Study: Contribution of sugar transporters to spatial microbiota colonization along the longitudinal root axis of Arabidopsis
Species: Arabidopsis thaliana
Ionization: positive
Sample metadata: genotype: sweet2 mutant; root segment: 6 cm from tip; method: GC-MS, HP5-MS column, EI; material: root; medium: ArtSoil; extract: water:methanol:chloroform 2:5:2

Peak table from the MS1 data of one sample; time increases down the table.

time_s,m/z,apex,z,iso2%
919,333.0,2.1e3,-,-
919,221.0,1.7e3,-,-
920,305.1,2.1e3,-,-
920,319.1,1.8e3,-,-
920,203.1,1.3e3,-,-
920,169.0,1.2e3,-,-
920,218.1,4.8e3,-,-
920,129.0,4.4e3,-,-
920,189.0,3.6e3,-,-
920,219.0,2.3e3,-,-
920,361.1,1.9e3,1,24
920,143.0,1.8e3,-,-
920,157.0,1.6e3,-,-
920,231.0,1.5e3,-,-
920,243.0,1.3e3,-,-
920,190.0,1.2e3,-,-
921,113.0,1.8e3,-,-
923,291.1,1.6e3,-,-
926,293.2,7.2e3,1,9
928,201.1,1.9e3,-,-
929,332.1,1.4e3,-,-
929,447.2,3.3e3,1,24
930,411.1,1.8e3,1,19
930,204.1,6.2e3,-,-
931,116.0,5.4e3,-,-
931,88.0,1.2e3,-,-
932,161.0,2.6e3,1,-
932,128.0,1.4e3,-,-
932,361.2,2.5e3,1,-
932,286.2,4.7e3,1,10
933,157.0,5.4e3,1,-
933,102.0,1.8e3,-,-
933,220.0,1.5e3,-,-
933,437.1,1.2e3,-,-
933,189.1,7.6e3,-,-
933,307.1,6.5e3,1,10
933,129.0,5.8e3,-,-
933,277.1,5.7e3,1,22
933,191.0,5.2e3,1,-
933,359.1,4.9e3,1,-
933,331.1,3.9e3,1,-
933,143.0,3.5e3,-,-
933,335.1,2.6e3,1,-
933,291.1,2.3e3,-,-
933,345.1,2.3e3,-,-
933,245.1,2.0e3,-,-
933,436.1,1.6e3,-,-
933,423.2,1.3e3,1,16
933,433.2,5.4e3,1,-
933,334.1,5.0e3,-,-
933,229.1,4.1e3,1,-
933,190.0,2.0e3,-,-
933,231.0,1.3e3,-,-
933,176.9,1.1e3,-,-
933,435.2,3.4e3,-,-
933,379.1,1.1e3,-,-
935,221.1,7.1e3,1,17
935,295.1,3.3e3,1,30
935,369.0,1.5e3,1,-
936,246.1,1.9e3,-,-
936,290.1,1.4e3,-,-
937,93.9,1.2e3,-,-
937,108.0,1.1e3,-,-
938,96.1,6.1e3,-,-
938,101.0,6.1e3,-,-
938,91.0,4.0e3,-,-
938,110.1,2.8e3,-,-
938,88.0,2.0e3,-,-
938,175.0,1.8e3,-,-
938,194.1,1.2e3,-,-
938,114.0,1.2e3,-,-
938,65.0,1.1e3,-,-
938,99.0,9.7e3,-,-
938,85.1,9.1e3,-,-
938,70.1,8.2e3,-,-
938,227.1,8.2e3,1,-
938,112.1,7.6e3,-,-
938,215.1,7.5e3,-,-
938,188.1,6.9e3,-,-
938,135.1,6.5e3,1,-
938,93.0,6.4e3,-,-
938,213.1,6.3e3,1,-
938,157.0,6.0e3,-,-
938,121.0,5.3e3,1,-
938,283.1,5.2e3,1,-
938,199.0,5.2e3,-,-
938,115.0,4.9e3,-,-
938,107.0,4.7e3,-,-
938,82.1,4.6e3,-,-
938,154.0,4.6e3,-,-
938,174.0,4.6e3,-,-
938,195.1,4.4e3,-,-
938,87.0,4.4e3,-,-
938,68.0,4.4e3,-,-
938,125.0,4.1e3,-,-
938,327.2,3.8e3,-,-
938,123.1,3.7e3,-,-
938,86.0,3.6e3,-,-
938,230.1,3.6e3,-,-
938,311.2,3.2e3,-,-
